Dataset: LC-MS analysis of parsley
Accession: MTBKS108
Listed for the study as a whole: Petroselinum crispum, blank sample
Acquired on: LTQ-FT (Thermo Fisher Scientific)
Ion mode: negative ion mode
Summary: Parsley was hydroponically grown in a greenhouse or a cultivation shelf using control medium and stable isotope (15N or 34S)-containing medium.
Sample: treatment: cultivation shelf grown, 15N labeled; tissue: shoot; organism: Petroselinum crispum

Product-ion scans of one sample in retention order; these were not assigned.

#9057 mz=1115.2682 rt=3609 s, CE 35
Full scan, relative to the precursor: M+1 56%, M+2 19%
521.3035 (3), 659.2549 (3), 677.3504 (4), 800.1573 (4), 985.3995 (4), 1027.2483 (100), 1028.8643 (5), 1065.3000 (4), 1070.9039 (45), 1096.3145 (12)

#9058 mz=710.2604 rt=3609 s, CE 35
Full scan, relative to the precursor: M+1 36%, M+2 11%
284.8882 (21), 299.2958 (22), 356.1495 (28), 365.0573 (32), 383.1293 (29), 417.4197 (38), 465.4812 (45), 481.2465 (26), 486.3627 (42), 504.2217 (24), 542.6450 (43), 570.9453 (43), 585.2292 (26), 586.2761 (29), 587.1539 (42), 630.3747 (20), 663.4074 (28), 665.2802 (68), 665.8976 (100), 678.1622 (30), 681.2550 (35), 691.4340 (62)

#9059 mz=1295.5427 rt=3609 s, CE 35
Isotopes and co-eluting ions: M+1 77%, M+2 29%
808.9821 (100), 999.7087 (24), 1028.3213 (36), 1138.7969 (50), 1159.8634 (36), 1189.7551 (60), 1221.2107 (80), 1233.5646 (31), 1237.5725 (33), 1265.5256 (89)

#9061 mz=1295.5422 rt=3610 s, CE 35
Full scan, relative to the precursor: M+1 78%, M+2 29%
1233.9664 (100)

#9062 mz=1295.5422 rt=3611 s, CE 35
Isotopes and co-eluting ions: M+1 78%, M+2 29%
630.1538 (25), 1220.4314 (32), 1264.3254 (100), 1278.4136 (26)

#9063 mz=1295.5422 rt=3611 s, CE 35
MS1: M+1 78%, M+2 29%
507.4412 (37), 1009.2809 (20), 1173.6921 (39), 1209.4961 (100), 1233.6671 (57), 1237.6543 (24), 1253.4885 (38), 1265.3450 (94), 1267.2544 (31)

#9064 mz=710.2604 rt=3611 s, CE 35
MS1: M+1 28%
417.4641 (44), 445.1864 (21), 474.5813 (41), 501.5028 (18), 547.6282 (40), 578.4338 (34), 584.0544 (19), 586.4025 (92), 587.2691 (69), 588.4576 (30), 590.6614 (19), 607.6635 (34), 619.9285 (17), 634.3315 (60), 647.7271 (100), 666.4323 (53), 667.3305 (21), 673.5588 (30), 678.3262 (20), 681.6569 (19), 691.8315 (63), 692.4518 (51)

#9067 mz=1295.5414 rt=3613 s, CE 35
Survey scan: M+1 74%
635.3842 (14), 750.3350 (11), 817.1675 (8), 1119.3879 (40), 1216.9824 (52), 1249.2070 (23), 1253.4291 (32), 1265.3262 (100), 1266.3016 (4)

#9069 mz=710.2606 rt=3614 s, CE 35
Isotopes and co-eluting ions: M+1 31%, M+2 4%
279.0408 (42), 292.2234 (37), 372.1819 (45), 378.9263 (34), 440.1080 (39), 508.5593 (67), 521.5649 (36), 555.3368 (100), 556.3303 (53), 572.3030 (60), 574.1306 (55), 585.9289 (37), 586.8221 (93), 634.3773 (62), 648.5796 (39), 664.2838 (56), 668.7448 (45), 674.5624 (43), 677.3267 (35), 678.2573 (40), 690.3953 (45), 692.3493 (37)

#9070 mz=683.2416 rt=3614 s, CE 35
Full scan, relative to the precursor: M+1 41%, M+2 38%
352.1216 (21), 431.3189 (54), 465.3208 (28), 482.5193 (29), 503.4698 (100), 519.6627 (22), 521.5902 (25), 533.2610 (27), 561.2577 (46), 583.1246 (41), 595.1697 (39), 607.2620 (38), 609.0547 (30), 620.3407 (48), 621.5347 (47), 623.6753 (28), 639.3198 (77), 647.1279 (96), 651.2950 (78), 653.2082 (24), 664.8381 (30), 665.4476 (68)

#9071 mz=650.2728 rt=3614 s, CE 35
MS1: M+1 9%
525.2822 (5), 526.2826 (5), 572.5117 (5), 573.4333 (9), 574.4094 (12), 616.5578 (16), 617.4819 (79), 618.3242 (100)

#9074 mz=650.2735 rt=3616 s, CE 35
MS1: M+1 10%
525.2946 (5), 526.3065 (4), 572.5018 (4), 573.3789 (9), 574.3923 (12), 616.3392 (11), 617.3537 (71), 618.3312 (100)

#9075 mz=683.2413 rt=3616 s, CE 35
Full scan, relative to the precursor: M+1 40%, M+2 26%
217.2236 (12), 337.3806 (31), 353.2797 (18), 385.0253 (17), 418.2188 (9), 423.0479 (10), 431.5291 (11), 471.3811 (30), 503.4904 (33), 546.6794 (9), 586.5579 (13), 622.4972 (13), 625.7056 (17), 636.5530 (27), 637.1999 (15), 639.3654 (76), 646.8691 (33), 648.8459 (10), 650.1248 (9), 651.3525 (50), 655.3776 (8), 665.5949 (100)

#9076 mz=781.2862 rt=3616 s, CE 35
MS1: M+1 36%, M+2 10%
321.1931 (14), 401.2192 (19), 449.5073 (10), 469.3550 (12), 491.3893 (15), 496.5827 (13), 503.3669 (8), 553.5219 (9), 603.5410 (9), 637.2966 (8), 639.4645 (35), 643.1948 (12), 647.1958 (58), 663.1354 (9), 685.6586 (9), 694.6541 (16), 697.4576 (19), 707.2941 (40), 718.8964 (13), 737.2278 (100), 749.5370 (8), 766.4375 (9)

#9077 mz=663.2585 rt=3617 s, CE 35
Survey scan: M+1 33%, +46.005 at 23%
357.1301 (9), 495.3087 (3), 507.2358 (10), 526.2472 (5), 527.3889 (8), 539.1691 (100), 619.4001 (4), 631.2781 (35), 645.4501 (6)

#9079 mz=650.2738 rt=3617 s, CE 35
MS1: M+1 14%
525.3112 (5), 526.3837 (4), 572.3554 (4), 573.3751 (9), 574.3496 (13), 616.3440 (11), 617.3297 (85), 618.3218 (100)

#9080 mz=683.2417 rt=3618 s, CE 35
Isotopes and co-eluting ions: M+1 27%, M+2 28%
426.5076 (35), 431.5289 (28), 491.4020 (20), 499.2699 (26), 501.5781 (28), 503.4529 (59), 522.0862 (59), 537.5358 (39), 545.4720 (31), 560.2794 (28), 578.6379 (21), 583.3881 (33), 588.9468 (39), 595.2204 (39), 619.4946 (44), 639.6391 (30), 647.4916 (67), 650.6808 (34), 651.3586 (100), 661.3759 (91), 665.0440 (64), 665.6609 (81)

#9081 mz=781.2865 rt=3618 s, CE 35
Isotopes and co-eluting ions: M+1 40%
321.3862 (27), 330.2681 (13), 423.1863 (11), 439.0634 (8), 445.2243 (12), 451.2408 (7), 465.4050 (8), 493.4884 (15), 498.3918 (7), 589.2245 (13), 619.3110 (11), 631.3586 (21), 646.9423 (14), 649.2176 (12), 709.3530 (27), 722.0483 (7), 736.5009 (64), 737.4225 (100), 749.5673 (16), 759.2455 (16), 763.5046 (29), 766.5555 (9)

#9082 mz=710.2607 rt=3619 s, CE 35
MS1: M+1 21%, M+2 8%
363.3755 (19), 417.5109 (13), 423.4755 (13), 509.7181 (18), 533.6260 (22), 587.4560 (18), 588.2993 (66), 589.4069 (29), 614.6369 (11), 633.1016 (14), 635.3968 (23), 647.4722 (17), 649.4578 (24), 651.4827 (12), 661.3298 (22), 664.8611 (14), 667.1677 (40), 669.5754 (12), 675.7414 (14), 679.3148 (64), 691.4914 (38), 693.3553 (100)

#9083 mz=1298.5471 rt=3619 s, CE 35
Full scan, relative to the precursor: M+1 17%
1190.8221 (23), 1222.6660 (100), 1234.7806 (59), 1266.6488 (69)

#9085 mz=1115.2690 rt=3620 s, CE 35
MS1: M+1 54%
659.3835 (6), 703.1342 (5), 822.5636 (5), 1027.2346 (100), 1027.8477 (4), 1028.9524 (9), 1065.7697 (3), 1071.0256 (21), 1097.1938 (4)

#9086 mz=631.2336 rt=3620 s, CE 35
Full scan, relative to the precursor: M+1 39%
587.3658 (100), 613.2440 (7)

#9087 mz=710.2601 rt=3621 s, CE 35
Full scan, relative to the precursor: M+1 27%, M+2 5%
381.1349 (15), 405.4234 (38), 505.0064 (25), 506.5477 (16), 507.4352 (15), 511.2119 (28), 538.3828 (15), 563.2930 (14), 587.0616 (37), 588.1189 (14), 589.0729 (28), 604.7769 (14), 639.2397 (22), 647.5920 (20), 648.5340 (21), 651.0879 (30), 666.4631 (20), 669.6780 (16), 673.4879 (18), 679.3867 (86), 691.4063 (48), 693.1886 (100)

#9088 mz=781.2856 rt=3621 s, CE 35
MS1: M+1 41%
507.1010 (6), 520.4217 (14), 528.5682 (7), 545.3808 (6), 587.5373 (5), 604.8958 (6), 619.4732 (10), 631.0636 (10), 647.3157 (12), 660.8947 (15), 661.6473 (10), 675.5923 (8), 719.7831 (16), 721.2358 (9), 728.9632 (23), 734.9147 (5), 735.8518 (7), 737.4084 (100), 744.9061 (7), 749.2271 (11), 758.9924 (51), 760.2139 (6)

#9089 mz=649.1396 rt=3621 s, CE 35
524.3148 (6), 572.4014 (13), 573.3672 (3), 615.6102 (8), 616.3167 (100), 617.3135 (21)

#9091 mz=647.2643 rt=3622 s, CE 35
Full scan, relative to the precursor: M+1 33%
523.3140 (6), 571.3129 (17), 614.5633 (17), 615.3102 (100)

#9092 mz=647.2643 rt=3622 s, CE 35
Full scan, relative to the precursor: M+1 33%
523.2952 (7), 524.3973 (5), 571.3869 (14), 572.4601 (12), 615.3288 (100), 616.2883 (83)

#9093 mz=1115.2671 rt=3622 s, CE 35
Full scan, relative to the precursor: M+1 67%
503.5698 (3), 1007.3397 (3), 1027.1556 (100), 1029.0056 (9), 1053.3654 (4), 1071.1562 (56), 1072.3949 (4), 1096.4862 (15), 1097.6737 (11)

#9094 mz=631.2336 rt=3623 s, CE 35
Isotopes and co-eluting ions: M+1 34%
587.3135 (100), 613.3568 (4)

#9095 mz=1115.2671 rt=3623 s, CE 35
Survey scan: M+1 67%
703.6203 (6), 747.6810 (7), 857.4060 (3), 864.3535 (7), 1028.1743 (100), 1029.0103 (3), 1071.8618 (31), 1072.5232 (10), 1093.6455 (5)
